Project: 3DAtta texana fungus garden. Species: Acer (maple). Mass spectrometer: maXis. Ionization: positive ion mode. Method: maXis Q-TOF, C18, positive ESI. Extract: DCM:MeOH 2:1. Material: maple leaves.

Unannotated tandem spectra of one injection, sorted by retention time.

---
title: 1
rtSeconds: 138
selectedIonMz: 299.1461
mz: [97.0660, 125.0604, 126.0948, 147.0809, 156.0856, 157.1068, 177.0527, 196.0941, 205.0912, 245.0707, 255.0353, 281.1387, 297.1305, 299.1450]
I: [10, 12, 7, 9, 8, 9, 10, 8, 8, 9, 7, 8, 12, 100]

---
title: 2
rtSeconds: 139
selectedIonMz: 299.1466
mz: [97.0119, 107.0514, 107.0822, 109.0644, 146.0333, 149.0589, 175.0773, 177.0616, 183.1021, 199.0946, 281.1379, 297.1318, 297.1672, 299.1477]
I: [6, 6, 9, 10, 5, 8, 5, 5, 8, 7, 18, 26, 5, 100]

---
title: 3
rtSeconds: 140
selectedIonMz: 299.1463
mz: [113.0926, 116.0689, 119.0877, 121.0721, 149.0597, 151.0435, 173.0915, 176.1183, 195.1062, 200.0448, 252.1289, 281.1335, 297.1274, 299.1466]
I: [5, 6, 8, 5, 6, 5, 5, 4, 4, 4, 5, 10, 12, 100]

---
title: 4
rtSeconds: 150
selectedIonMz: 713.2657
mz: [271.1050, 272.1114, 287.1023, 300.1103, 305.1118, 318.1190, 329.1112, 330.1169, 335.1227, 336.1319, 347.1259, 361.1378, 362.1470, 379.1513]
I: [27, 24, 26, 56, 23, 100, 34, 28, 54, 23, 29, 36, 32, 44]

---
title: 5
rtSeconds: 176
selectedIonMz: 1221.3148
mz: [303.0487, 304.0506, 449.1076, 450.1149, 451.1149, 611.1633]
I: [81, 14, 100, 21, 6, 15]

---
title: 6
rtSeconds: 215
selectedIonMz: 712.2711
mz: [153.0177, 208.0956, 219.1031, 316.0794, 317.0850, 348.1078, 370.0897, 385.1367, 481.2073, 523.1729, 524.1738, 555.1979, 556.1987, 557.1979]
I: [9, 30, 6, 8, 5, 34, 13, 9, 5, 23, 7, 100, 38, 8]

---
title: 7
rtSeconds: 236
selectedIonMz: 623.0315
mz: [331.9543, 351.9593, 353.9536, 393.9702, 413.9785, 415.9737, 455.9868, 457.9796, 475.9926, 477.9889, 540.0054, 541.0085, 558.0168, 623.0311]
I: [8, 8, 5, 17, 12, 11, 17, 5, 18, 35, 86, 9, 28, 100]

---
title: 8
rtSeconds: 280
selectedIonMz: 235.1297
mz: [109.0665, 136.1108, 148.0745, 178.1224]
I: [7, 11, 10, 100]

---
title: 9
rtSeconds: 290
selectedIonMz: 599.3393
mz: [121.1026, 149.0950, 157.1029, 167.1036, 193.1202, 233.1164, 267.1539, 283.1513, 284.1529, 339.1768, 340.1798, 479.2958, 581.3378, 599.3391]
I: [1, 1, 2, 1, 1, 1, 2, 21, 5, 15, 3, 1, 1, 100]

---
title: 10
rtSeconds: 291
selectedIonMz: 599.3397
mz: [171.1162, 175.1479, 193.1274, 233.1145, 267.1546, 272.1824, 283.1508, 284.1518, 285.1576, 317.1916, 339.1783, 340.1761, 581.3315, 599.3395]
I: [1, 2, 2, 2, 3, 2, 24, 3, 1, 1, 25, 2, 1, 100]

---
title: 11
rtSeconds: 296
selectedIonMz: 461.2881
mz: [105.0721, 107.0867, 108.0887, 109.1024, 131.0847, 133.1017, 135.0797, 135.1182, 147.1162, 159.1172, 175.1470, 219.1317, 343.2243, 417.2637]
I: [48, 74, 68, 49, 69, 78, 60, 60, 59, 100, 50, 58, 99, 64]

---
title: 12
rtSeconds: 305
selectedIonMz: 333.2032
mz: [109.0654, 131.0874, 145.1010, 159.1133, 161.0876, 189.1252, 195.1189, 199.1480, 202.1066, 211.1059, 251.2308, 252.1788, 331.1964, 333.2032]
I: [14, 15, 16, 11, 11, 13, 9, 9, 13, 13, 10, 8, 12, 100]
